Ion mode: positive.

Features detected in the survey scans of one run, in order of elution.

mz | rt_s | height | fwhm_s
110.523 | 903 | 1.7e1 | 5
652.675 | 903 | 4.2e1 | 5
526.540 | 904 | 7.5e1 | 3
582.588 | 904 | 6.2e1 | 3
483.475 | 904 | 2.7e1 | 5
622.631 | 904 | 6.9e1 | 6
630.601 | 904 | 6.2e1 | 5
656.618 | 904 | 2.8e1 | 3
662.726 | 904 | 2.8e1 | 3
140.998 | 905 | 8.4e1 | 4
632.611 | 905 | 6.6e1 | 5
476.413 | 905 | 1.2e1 | 4
195.999 | 905 | 1.2e1 | 4
593.579 | 905 | 4.4e1 | 6
154.969 | 905 | 3.5e1 | 4
165.988 | 905 | 1.8e1 | 4
114.018 | 906 | 3.6e1 | 10
111.280 | 906 | 1.8e1 | 11
138.984 | 906 | 1.7e1 | 4
565.563 | 906 | 5.6e1 | 7
225.000 | 906 | 5.0e1 | 5
557.557 | 906 | 1.1e1 | 5
626.616 | 907 | 3.8e1 | 3
110.521 | 907 | 1.8e1 | 4
576.559 | 908 | 9.7e1 | 3
618.603 | 908 | 7.9e1 | 4
537.526 | 908 | 6.0e1 | 7
607.608 | 908 | 4.7e1 | 5
608.609 | 908 | 8.4e1 | 5
551.537 | 908 | 7.3e1 | 8
158.967 | 908 | 3.7e1 | 4
188.984 | 909 | 2.6e1 | 5
624.621 | 909 | 5.4e1 | 5
144.984 | 910 | 8.4e1 | 7
533.489 | 910 | 3.5e1 | 4
602.577 | 910 | 7.7e1 | 6
660.648 | 910 | 6.6e1 | 4
113.966 | 910 | 3.7e1 | 10
546.511 | 911 | 9.7e1 | 5
622.620 | 911 | 7.1e1 | 5
100.014 | 911 | 5.6e1 | 20
658.621 | 911 | 5.1e1 | 11
492.466 | 911 | 4.8e1 | 5
523.490 | 911 | 4.6e1 | 3
483.475 | 911 | 3.1e1 | 7
598.635 | 911 | 2.9e1 | 6
540.555 | 912 | 9.6e1 | 5
648.636 | 912 | 6.7e1 | 3
101.015 | 912 | 2.9e1 | 8
629.602 | 912 | 2.9e1 | 5
584.492 | 912 | 2.5e1 | 3
508.487 | 913 | 9.9e1 | 11
632.614 | 913 | 8.1e1 | 5
621.610 | 913 | 5.6e1 | 6
567.560 | 913 | 5.3e1 | 7
663.655 | 913 | 4.2e1 | 5
687.633 | 913 | 3.5e1 | 3
464.424 | 913 | 2.4e1 | 5
582.594 | 914 | 8.0e1 | 5
644.606 | 914 | 6.4e1 | 8
482.453 | 914 | 5.3e1 | 3
145.959 | 914 | 5.0e1 | 4
479.425 | 914 | 1.6e1 | 6
140.998 | 914 | 8.4e1 | 13
113.971 | 914 | 3.0e1 | 3
304.886 | 914 | 1.8e1 | 4
655.696 | 914 | 1.6e1 | 4
494.475 | 915 | 8.8e1 | 9
527.539 | 915 | 4.9e1 | 4
103.961 | 915 | 2.7e1 | 3
111.279 | 915 | 2.0e1 | 5
560.527 | 915 | 8.6e1 | 4
634.633 | 915 | 8.5e1 | 6
144.987 | 915 | 8.3e1 | 7
504.455 | 915 | 4.7e1 | 3
497.460 | 915 | 2.5e1 | 4
621.595 | 916 | 4.9e1 | 3
646.624 | 916 | 7.6e1 | 3
603.559 | 916 | 5.9e1 | 7
584.516 | 916 | 4.4e1 | 4
637.646 | 916 | 3.8e1 | 4
500.510 | 916 | 3.1e1 | 4
115.965 | 916 | 2.6e1 | 2
110.523 | 917 | 1.8e1 | 7
533.469 | 917 | 3.5e1 | 6
302.887 | 917 | 1.7e1 | 5
726.659 | 917 | 1.7e1 | 5
111.281 | 918 | 3.0e1 | 3
458.479 | 918 | 2.9e1 | 4
520.494 | 918 | 9.4e1 | 12
112.518 | 919 | 9.6e1 | 3
512.525 | 919 | 8.1e1 | 6
624.645 | 919 | 7.2e1 | 4
672.625 | 919 | 4.5e1 | 5
114.019 | 919 | 3.7e1 | 10
591.568 | 919 | 6.5e1 | 3
100.015 | 920 | 6.1e1 | 17
142.992 | 920 | 4.0e1 | 5
660.644 | 920 | 8.0e1 | 2
623.631 | 920 | 5.3e1 | 3
